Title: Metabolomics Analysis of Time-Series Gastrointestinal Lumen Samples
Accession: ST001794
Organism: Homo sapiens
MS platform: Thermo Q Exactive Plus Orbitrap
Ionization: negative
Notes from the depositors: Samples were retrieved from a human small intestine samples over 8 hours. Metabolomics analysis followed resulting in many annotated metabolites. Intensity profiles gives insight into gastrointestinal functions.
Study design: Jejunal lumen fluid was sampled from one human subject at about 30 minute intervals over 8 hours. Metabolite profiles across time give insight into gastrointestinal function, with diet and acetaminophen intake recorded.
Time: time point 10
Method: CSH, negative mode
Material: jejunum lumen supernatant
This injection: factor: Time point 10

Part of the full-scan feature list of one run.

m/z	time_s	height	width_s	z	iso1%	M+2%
157.0854	261	1.3e5	3	-	-	-
212.1275	262	1.0e6	6	-	-	-
373.0090	262	1.3e5	4	-	-	-
374.8932	262	1.3e5	6	-	-	-
445.2201	263	2.6e5	5	-	-	-
212.1031	263	1.5e5	11	-	-	-
747.5168	263	3.2e5	3	-	-	-
213.0192	263	1.5e5	6	-	-	-
156.9794	263	1.1e5	4	-	-	-
773.5317	264	2.6e5	3	-	-	-
135.0342	264	2.4e5	7	-	-	-
585.3334	264	1.5e5	2	-	-	-
197.0472	264	1.3e5	7	-	-	-
473.3830	265	5.6e5	3	1	28	-
375.3018	265	4.3e5	3	1	31	30
439.3036	265	4.2e5	3	-	-	-
385.3309	265	4.2e5	3	-	-	-
449.3385	265	3.1e5	3	1	36	39
143.1061	265	2.9e5	88	-	-	-
344.1342	265	1.6e5	4	-	-	-
830.5535	265	1.5e5	3	-	-	-
513.2901	265	1.0e6	3	1	35	33
407.3127	265	7.3e5	4	1	26	-
671.5996	265	5.4e5	3	1	43	-
524.3757	265	4.5e5	3	1	29	-
679.6589	265	4.4e5	2	1	55	-
503.3314	265	4.2e5	3	1	33	-
701.6411	265	3.5e5	3	1	47	-
477.3578	265	3.5e5	3	1	43	-
571.3196	265	1.3e5	3	-	-	-
212.0203	266	1.1e6	4	-	-	-
397.2839	266	6.1e5	4	1	29	31
453.3123	266	5.1e5	3	1	32	30
785.6859	266	3.2e5	3	1	61	-
463.3420	266	2.8e5	3	1	24	-
489.3155	266	2.2e5	4	-	-	-
573.4354	266	1.5e5	3	-	-	-
365.3408	267	6.0e5	3	1	27	-
213.1332	267	1.6e5	5	-	-	-
175.9516	267	1.5e5	3	-	-	-
212.0143	267	1.1e6	2	-	-	-
212.0549	267	3.9e5	4	-	-	-
212.0462	267	1.5e5	6	-	-	-
212.0992	267	1.7e5	4	-	-	-
549.3912	267	1.5e5	4	-	-	-
835.5327	268	5.6e5	4	-	-	-
358.9446	268	1.3e5	2	-	-	-
748.5534	269	2.3e5	3	1	40	-
370.8670	269	1.1e5	10	-	-	-
213.0203	269	1.5e5	11	-	-	-
836.5347	270	2.6e5	4	-	-	-
212.1329	270	1.2e6	6	-	-	-
212.0958	270	2.7e5	14	-	-	-
212.0480	270	2.0e5	2	-	-	-
156.9958	270	1.1e5	2	-	-	-
139.0054	270	3.6e5	6	-	-	-
288.9076	270	3.1e5	31	-	-	-
748.5112	271	1.3e5	3	-	-	-
409.2430	271	1.3e5	3	-	-	-
838.5566	271	1.2e5	3	-	-	-
841.6169	271	1.8e5	2	1	71	-
507.3708	271	1.8e5	5	-	-	-
788.5423	271	1.5e5	4	-	-	-
218.0051	271	1.4e5	10	-	-	-
789.5462	271	1.4e5	3	-	-	-
212.1270	272	1.0e6	6	-	-	-
521.3829	272	1.5e5	3	-	-	-
297.9964	272	1.6e5	20	-	-	-
573.3727	273	3.5e5	3	1	39	26
382.9139	274	1.1e5	18	-	-	-
114.9346	275	1.3e5	6	-	-	-
269.2477	275	1.1e5	2	-	-	-
139.0054	275	5.3e5	6	-	-	-
215.0812	275	1.2e5	6	-	-	-
769.5438	275	1.1e5	3	-	-	-
286.9107	275	5.6e5	31	-	-	-
159.9740	275	1.9e5	17	-	-	-
214.0647	275	1.3e5	8	-	-	-
861.5476	276	3.7e5	4	1	37	-
236.9702	276	1.3e5	5	-	-	-
838.5579	277	1.0e6	3	1	53	19
732.5614	277	1.1e5	3	-	-	-
212.0141	278	1.2e6	8	-	-	-
212.9263	278	3.2e5	6	-	-	-
211.2259	278	2.4e5	5	-	-	-
864.5729	278	2.0e5	3	1	54	-
220.0189	278	1.7e5	5	-	-	-
768.5376	278	1.5e5	4	-	-	-
213.1322	278	1.5e5	5	-	-	-
213.1352	279	1.6e5	5	-	-	-
209.9334	279	1.1e5	7	-	-	-
445.3673	280	3.5e5	3	1	33	-
744.5523	280	1.2e5	3	-	-	-
814.5587	281	3.6e5	3	1	53	-
775.5964	281	1.3e5	2	-	-	-
234.9196	281	3.6e5	47	-	-	-
209.0033	281	1.4e5	2	-	-	-
373.0087	281	1.3e5	5	-	-	-
135.0342	282	2.7e5	14	-	-	-
137.0259	282	1.8e5	7	-	-	-
212.0482	282	1.8e5	5	-	-	-
750.5274	283	5.0e5	4	1	43	48
840.5728	283	4.4e5	5	-	-	-
774.5715	283	3.1e5	3	1	21	-
714.5508	283	2.3e5	2	1	48	-
287.9103	283	1.1e5	5	-	-	-
213.0177	283	1.6e5	4	-	-	-
999.6227	283	1.2e5	4	-	-	-
841.5772	284	1.9e5	6	-	-	-
116.9708	284	1.6e5	7	-	-	-
487.3986	285	1.1e5	3	-	-	-
517.3466	285	1.1e5	2	-	-	-
421.3283	285	2.0e5	4	-	-	-
215.0809	285	1.1e5	4	-	-	-
449.3288	286	6.4e5	3	1	27	69
435.3438	286	6.4e5	3	1	29	-
527.3058	286	2.4e5	3	1	46	-
411.2996	286	1.6e5	3	-	-	-
887.5626	286	1.6e5	3	-	-	-
685.6149	286	1.6e5	2	-	-	-
268.9001	286	1.3e5	4	-	-	-
801.5454	286	1.1e5	3	-	-	-
379.3566	286	1.1e5	3	-	-	-
175.9515	287	1.3e5	4	-	-	-
137.0258	287	1.7e5	4	-	-	-
896.5609	287	1.3e5	4	-	-	-
135.0341	288	2.7e5	14	-	-	-
447.2167	288	1.9e5	7	-	-	-
802.5567	288	1.6e5	4	-	-	-
761.5794	288	1.3e5	2	-	-	-
800.5431	288	1.9e5	4	-	-	-
220.0188	288	1.7e5	13	-	-	-
215.0032	289	3.8e5	66	-	-	-
212.0514	289	2.5e5	11	-	-	-
770.5679	289	2.1e5	3	-	-	-
648.3691	289	2.0e5	4	-	-	-
481.3286	289	1.0e6	20	1	37	34
508.3476	289	2.5e5	3	-	-	-
404.8956	289	1.2e5	9	-	-	-
137.0257	290	2.1e5	2	-	-	-
212.0992	290	2.1e5	20	-	-	-
840.5731	291	3.0e5	4	1	57	-
946.5770	291	2.0e5	3	1	70	-
403.3052	291	1.6e5	3	-	-	-
358.9937	291	1.2e5	3	-	-	-
403.3567	291	5.1e5	3	1	31	-
419.3182	291	4.7e5	9	1	28	-
344.1342	291	3.6e5	4	-	-	-
672.4138	291	3.5e5	7	1	54	-
223.0189	291	3.0e5	25	-	-	-
450.3132	291	2.2e5	3	-	-	-
577.4125	291	2.2e5	3	-	-	-
493.3589	291	2.1e5	2	-	-	-
213.0208	291	1.6e5	14	-	-	-
658.3973	291	1.3e5	7	-	-	-
300.1251	291	1.1e5	4	-	-	-
932.5605	291	1.1e5	2	-	-	-
298.1289	292	4.4e5	9	-	-	-
197.0473	292	2.3e5	10	-	-	-
171.1375	292	1.9e5	4	-	-	-
142.0394	292	1.2e5	2	-	-	-
358.1499	292	1.1e6	7	1	20	-
139.0054	292	7.2e5	16	-	-	-
394.2614	292	3.2e5	6	-	-	-
850.5578	292	3.1e5	4	1	46	-
269.0874	292	2.3e5	6	-	-	-
137.0259	292	2.2e5	7	-	-	-
533.4209	292	2.2e5	3	-	-	-
265.1467	292	1.4e5	5	-	-	-
417.3210	292	1.2e5	2	-	-	-
416.2822	292	1.1e5	8	-	-	-
293.1747	292	1.1e6	7	-	-	-
212.0140	292	9.5e5	2	-	-	-
507.3726	292	9.4e5	7	1	32	-
445.2199	292	8.0e5	5	-	-	-
469.2641	292	5.0e5	8	1	30	-
764.5429	292	4.5e5	4	-	-	-
447.2164	292	3.9e5	2	-	-	-
393.2942	292	2.4e5	9	-	-	-
297.1518	292	2.4e5	4	-	-	-
405.2663	292	1.9e5	2	-	-	-
619.4599	292	1.7e5	7	-	-	-
876.5842	292	1.6e5	2	-	-	-
116.9269	292	1.5e5	7	-	-	-
218.0052	292	1.4e5	6	-	-	-
269.2476	292	1.4e5	7	-	-	-
126.3433	292	1.2e5	7	-	-	-
382.9137	292	1.1e5	8	-	-	-
212.0204	293	9.8e5	3	-	-	-
325.1831	293	4.9e5	5	-	-	-
714.5505	293	3.3e5	3	1	42	-
352.2117	293	1.2e5	5	-	-	-
244.0635	293	6.4e5	23	-	-	-
218.9622	293	6.2e5	4	-	-	-
155.9454	293	3.9e5	4	-	-	-
254.9599	293	3.4e5	5	-	-	-
774.5715	293	2.9e5	2	-	-	-
405.3024	293	2.4e5	3	-	-	-
186.1122	293	2.0e5	4	-	-	-
300.9111	293	2.0e5	3	-	-	-
226.0895	293	1.7e5	13	-	-	-
136.9351	293	1.1e5	3	-	-	-
173.9560	294	5.9e5	4	1	16	-
230.0478	294	5.5e5	4	-	-	-
393.2824	294	3.6e5	7	1	34	-
316.1029	294	3.3e5	7	-	-	-
314.9266	294	3.2e5	5	-	-	-
156.9423	294	3.0e5	5	-	-	-
409.2433	294	2.8e5	3	-	-	-
233.9229	294	2.4e5	17	-	-	-
407.2819	294	1.8e5	3	-	-	-
765.5462	294	1.6e5	3	-	-	-
612.3916	294	1.3e5	6	-	-	-
344.9779	294	1.2e5	2	-	-	-
142.9773	294	1.2e5	3	-	-	-
421.2976	294	1.1e5	3	-	-	-
126.9996	294	1.0e6	34	-	-	-
174.9522	294	8.9e5	77	-	-	-
184.0420	294	6.4e5	22	-	-	-
455.2486	294	5.3e5	4	-	-	-
311.1675	294	5.0e5	5	-	-	-
262.0200	294	4.0e5	15	-	-	-
292.8902	294	3.1e5	7	-	-	-
232.9781	294	2.9e5	24	-	-	-
202.9860	294	2.4e5	7	-	-	-
240.9444	294	2.3e5	4	-	-	-
310.9009	294	2.2e5	5	-	-	-
256.0819	294	2.2e5	6	-	-	-
373.3130	294	2.2e5	3	-	-	-
370.8673	294	1.7e5	4	-	-	-
533.4038	294	1.7e5	2	-	-	-
344.9289	294	1.7e5	4	-	-	-
213.0194	294	1.6e5	3	-	-	-
489.3741	294	1.5e5	3	-	-	-
471.3824	294	1.5e5	4	-	-	-
374.8932	294	1.5e5	5	-	-	-
339.1985	294	1.1e5	2	-	-	-
341.1262	294	1.1e5	6	-	-	-
166.0314	295	4.7e5	8	-	-	-
465.3238	295	2.5e5	7	-	-	-
577.4127	295	2.3e5	4	1	27	-
557.4555	295	2.0e5	5	-	-	-
274.1800	295	1.6e5	2	-	-	-
396.9290	295	1.4e5	5	-	-	-
276.9904	295	1.2e5	5	-	-	-
418.9114	295	1.1e5	8	-	-	-
477.3419	295	1.1e5	5	-	-	-
469.2099	295	1.1e5	3	-	-	-
291.0064	295	1.8e5	5	-	-	-
126.0908	295	1.3e5	4	-	-	-
157.0855	296	1.6e5	3	-	-	-
371.2357	296	1.5e5	4	-	-	-
212.1022	296	1.4e5	6	-	-	-
383.1732	296	1.3e5	3	-	-	-
336.9086	296	1.2e5	7	-	-	-
336.9630	296	1.2e5	7	-	-	-
433.3338	296	7.9e5	7	1	28	-
305.0221	296	1.7e5	11	-	-	-
286.1104	296	1.3e5	2	-	-	-
464.3287	296	9.2e5	7	-	-	-
449.3109	296	8.5e5	4	1	26	-
475.3776	296	5.0e5	3	1	36	27
415.3566	296	4.9e5	3	1	22	-
142.0186	296	4.3e5	83	-	-	-
501.4144	296	2.9e5	2	1	37	-
294.1783	296	2.1e5	7	-	-	-
213.1356	296	1.6e5	6	-	-	-
414.8857	296	1.4e5	4	-	-	-
417.3206	296	1.2e5	3	-	-	-
284.2666	297	2.1e5	12	-	-	-
299.0051	297	1.3e5	3	-	-	-
648.3686	297	1.3e5	3	-	-	-
159.9740	297	1.8e5	7	-	-	-
220.0189	298	1.9e5	9	-	-	-
481.3288	298	9.8e5	9	-	-	-
286.9108	298	2.8e5	6	-	-	-
439.2821	298	2.3e5	5	-	-	-
508.3474	298	2.2e5	8	-	-	-
776.5423	298	2.2e5	4	-	-	-
872.5614	298	2.0e5	4	-	-	-
586.4585	298	1.7e5	3	-	-	-
915.5971	298	1.6e5	2	-	-	-
858.5455	298	1.4e5	4	-	-	-
156.9794	298	1.1e5	6	-	-	-
176.9478	299	2.7e5	6	-	-	-
288.9074	299	1.9e5	3	-	-	-
334.1055	299	1.3e5	3	-	-	-
482.3314	299	2.7e5	8	-	-	-
212.1275	300	1.2e6	3	1	11	-
471.3825	300	1.2e5	4	-	-	-
173.1168	300	1.1e5	2	-	-	-
908.5609	300	2.3e5	4	1	49	-
826.5585	301	8.2e5	4	1	47	16
863.5634	301	5.6e5	4	1	46	-
922.5772	301	4.4e5	4	1	59	-
544.4481	301	2.8e5	3	1	43	-
568.4929	301	1.9e5	2	-	-	-
517.4234	301	1.5e5	3	-	-	-
1004.5788	301	1.2e5	3	-	-	-
990.5648	301	1.2e5	3	-	-	-
383.1734	301	1.2e5	3	-	-	-
816.5306	301	1.1e5	4	-	-	-
483.3255	301	3.6e5	8	-	-	-
159.1011	301	1.5e5	9	-	-	-
445.3522	302	3.3e5	22	-	-	-
135.0341	302	2.5e5	4	-	-	-
196.0236	302	1.1e5	8	-	-	-
199.1691	302	1.3e5	13	-	-	-
484.3288	302	1.2e5	3	-	-	-
866.5894	303	6.5e5	4	1	55	16
118.0282	303	1.6e5	4	-	-	-
148.1115	303	1.6e5	4	-	-	-
156.9958	303	1.1e5	9	-	-	-
116.0238	303	1.1e5	7	-	-	-
286.9108	303	2.1e5	3	-	-	-
477.3696	303	1.7e5	2	-	-	-
501.4141	304	3.9e5	3	-	-	-
115.9190	304	1.3e5	3	-	-	-
198.0580	305	2.6e5	29	-	-	-
487.3990	305	1.7e5	2	-	-	-
213.0205	305	1.6e5	14	-	-	-
831.5351	305	1.1e6	4	1	50	14
802.5586	305	7.5e5	4	1	40	-
187.3828	305	6.8e5	4	-	-	-
898.5763	305	3.6e5	4	1	36	-
187.3881	305	3.4e5	4	-	-	-
187.6337	305	2.9e5	4	-	-	-
913.5372	305	2.6e5	2	-	-	-
577.4125	305	2.2e5	2	-	-	-
817.5195	305	1.8e5	2	1	36	-
1501.0733	305	1.7e5	1	-	-	-
672.4131	305	1.6e5	3	-	-	-
383.1734	305	1.5e5	2	-	-	-
502.4173	305	1.4e5	3	-	-	-
187.6387	305	1.4e5	3	-	-	-
858.6005	305	1.3e5	5	-	-	-
359.1516	306	2.3e5	4	-	-	-
269.0873	306	1.7e5	6	-	-	-
214.0789	306	1.1e6	375	-	-	-
212.0480	306	2.5e5	6	-	-	-
1500.0700	306	1.6e5	2	-	-	-
121.0278	306	1.3e5	3	-	-	-
753.5439	307	3.0e5	3	-	-	-
450.3130	307	2.8e5	5	-	-	-
287.9931	307	1.8e5	5	-	-	-
749.9070	307	1.6e5	2	-	-	-
186.1123	307	1.4e5	6	-	-	-
212.0142	307	1.1e6	3	-	-	-
761.5793	307	6.1e5	5	1	39	-
294.1782	307	1.7e5	4	-	-	-
434.3362	307	1.5e5	2	-	-	-
423.4194	308	5.5e5	5	-	-	-
857.5979	308	3.3e5	5	-	-	-
135.0341	308	3.3e5	20	-	-	-
505.3906	308	2.3e5	4	-	-	-
393.3723	308	2.1e5	3	-	-	-
533.4045	308	1.6e5	4	-	-	-
431.3700	308	1.3e5	3	-	-	-
413.3621	308	5.6e5	4	1	29	-
552.4071	308	5.3e5	3	1	50	-
212.0925	308	4.1e5	69	-	-	-
813.7171	308	2.4e5	4	-	-	-
403.3331	308	2.3e5	4	-	-	-
559.4713	308	1.7e5	3	-	-	-
139.0054	309	6.8e5	11	-	-	-
541.3215	309	5.6e5	3	1	31	28
435.3438	309	5.4e5	3	1	24	-
699.6306	309	4.6e5	4	1	61	-
735.7215	309	2.8e5	3	1	48	-
304.2101	309	2.6e5	6	-	-	-
814.7205	309	2.0e5	3	-	-	-
424.4226	309	1.9e5	4	-	-	-
531.3626	309	1.5e5	2	-	-	-
344.1342	309	3.6e5	17	-	-	-
467.3354	309	2.6e5	3	-	-	-
552.4974	310	2.3e5	4	-	-	-
598.5032	310	1.8e5	3	-	-	-
446.3546	310	1.4e5	3	-	-	-
146.0231	310	1.3e5	10	-	-	-
612.5184	310	2.8e5	4	-	-	-
212.1270	311	1.1e6	5	-	-	-
264.0154	311	1.2e5	12	-	-	-
588.4747	311	7.1e5	4	1	34	42
358.9936	311	1.3e5	4	-	-	-
291.0064	312	2.1e5	5	-	-	-
220.0188	312	1.9e5	12	-	-	-
314.9265	312	1.7e5	6	-	-	-
208.9335	313	6.9e5	14	-	-	-
210.9303	313	4.1e5	14	-	-	-
156.9419	313	2.2e5	13	-	-	-
288.9077	313	2.0e5	6	-	-	-
254.9598	313	1.6e5	6	-	-	-
396.9290	313	1.2e5	5	-	-	-
116.9708	313	1.1e5	4	-	-	-
232.9234	313	1.1e6	23	-	-	-
286.9108	313	3.9e5	5	-	-	-
292.8903	313	2.5e5	5	-	-	-
310.9009	313	1.5e5	4	-	-	-
470.2669	313	1.1e5	6	-	-	-
126.9996	314	8.1e5	10	-	-	-
